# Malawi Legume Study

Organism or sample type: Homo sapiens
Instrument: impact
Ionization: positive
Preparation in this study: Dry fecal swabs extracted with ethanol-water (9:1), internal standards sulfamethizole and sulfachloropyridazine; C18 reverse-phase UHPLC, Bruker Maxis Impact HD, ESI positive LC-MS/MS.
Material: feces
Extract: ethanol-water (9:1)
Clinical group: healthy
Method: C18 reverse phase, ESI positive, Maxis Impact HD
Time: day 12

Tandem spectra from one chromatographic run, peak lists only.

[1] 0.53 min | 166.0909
-----
84.9670/39
120.0866/999
121.0902/51
166.0909/300
-----

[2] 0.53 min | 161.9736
-----
80.9534/46
93.0778/49
94.0470/92
95.0214/75
112.1196/158
113.0307/83
117.9896/173
119.0530/63
121.0627/78
122.0205/83
122.0427/75
126.9741/75
133.0534/72
134.0666/66
137.0326/75
137.0654/999
138.0617/75
139.9798/104
145.0657/60
146.1712/242
148.0533/86
-----

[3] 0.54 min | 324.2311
-----
112.0435/28
113.1418/42
130.0712/38
137.0646/230
138.0676/55
144.0718/39
165.1034/34
179.0758/67
180.0931/200
181.0303/31
203.1444/50
208.9277/63
219.0344/25
222.1213/53
226.0547/36
230.9126/33
236.0742/38
236.1303/733
237.1369/53
238.1513/64
239.1962/33
253.1563/45
254.1279/31
260.0482/48
263.0580/41
264.1215/34
275.0640/44
291.3363/45
303.1774/30
307.2013/102
322.2419/27
324.2325/999
-----

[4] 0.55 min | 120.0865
-----
79.9914/38
91.0617/77
93.0733/25
97.0011/60
103.0609/178
117.0511/52
120.0862/999
-----

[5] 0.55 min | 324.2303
-----
100.0816/39
112.1178/79
130.0684/55
137.0652/307
158.0889/30
159.0972/60
179.0749/106
180.0771/34
180.0913/40
183.0020/32
183.0783/35
208.0522/34
209.9254/42
218.1134/35
220.1203/40
223.9993/50
233.0110/50
235.8468/34
236.1319/859
237.1340/259
253.1620/106
255.0458/49
261.9113/47
264.9109/37
274.0349/34
280.8674/32
307.2035/351
308.2049/57
324.2314/999
-----

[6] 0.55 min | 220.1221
-----
84.0494/66
85.0732/76
85.0984/40
90.0613/424
113.0647/57
116.1319/66
124.0793/123
132.1075/62
133.1159/66
136.9582/66
137.0645/62
142.0912/78
152.9877/38
158.0887/43
181.1606/50
184.0576/54
184.1044/125
185.0969/54
190.0177/78
196.0591/59
196.9267/62
196.9767/62
198.9701/85
201.9117/57
202.1107/343
205.0577/62
220.1220/999
-----

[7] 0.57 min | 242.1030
-----
115.0441/91
127.0599/81
128.9880/52
131.0419/91
150.0965/81
156.0151/133
160.9467/65
164.0510/55
177.1047/52
182.1114/91
193.0500/62
198.0257/78
220.9146/94
230.9414/65
236.1310/75
242.1017/999
-----

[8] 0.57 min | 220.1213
-----
84.0513/25
85.0746/24
90.0624/359
96.0583/34
98.0299/63
100.0435/21
103.0672/20
109.1123/30
111.9911/27
113.0655/35
116.0396/162
118.0877/21
123.9926/28
124.0819/105
132.1068/87
138.0082/24
142.0888/80
143.0916/31
158.0546/22
159.0115/26
160.1022/25
169.9833/20
174.1171/24
178.1283/42
182.0612/22
184.1051/77
186.1030/24
196.0533/29
196.1243/23
198.2074/24
202.1120/210
203.1115/47
204.1191/25
205.0452/22
209.0421/21
220.1203/999
-----

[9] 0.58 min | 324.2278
-----
105.0392/96
124.0581/46
129.1464/107
132.0512/67
137.0665/350
138.0685/78
158.0643/67
163.0629/110
168.1455/46
177.0460/75
180.0897/75
186.9269/72
188.9772/81
189.0512/81
191.0241/58
208.9350/93
224.0769/64
236.0917/78
236.1313/819
237.1368/197
246.0758/49
253.1486/61
258.9906/84
260.8896/58
266.0122/52
277.0674/52
281.0558/61
287.1804/81
295.0979/64
298.8370/58
307.0734/52
307.2033/434
308.2080/49
314.9049/87
322.2831/87
324.2321/999
-----

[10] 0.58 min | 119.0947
-----
78.9942/342
97.0007/289
115.0089/302
116.0111/250
119.0952/999
-----

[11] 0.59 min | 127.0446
-----
81.0219/55
82.0752/58
84.9675/476
112.9639/67
121.9962/122
127.0448/999
-----

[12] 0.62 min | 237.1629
-----
86.1054/78
90.0609/53
107.0563/101
109.1066/53
120.0862/220
122.0372/48
146.0182/71
146.0842/66
149.0166/55
149.0646/40
164.0231/68
170.9442/45
184.9525/45
186.1116/50
188.0650/61
192.0517/66
200.0896/63
202.0517/48
213.9217/93
216.0013/50
220.1364/500
225.0291/43
230.9598/50
231.0947/53
231.9393/66
237.1617/999
-----
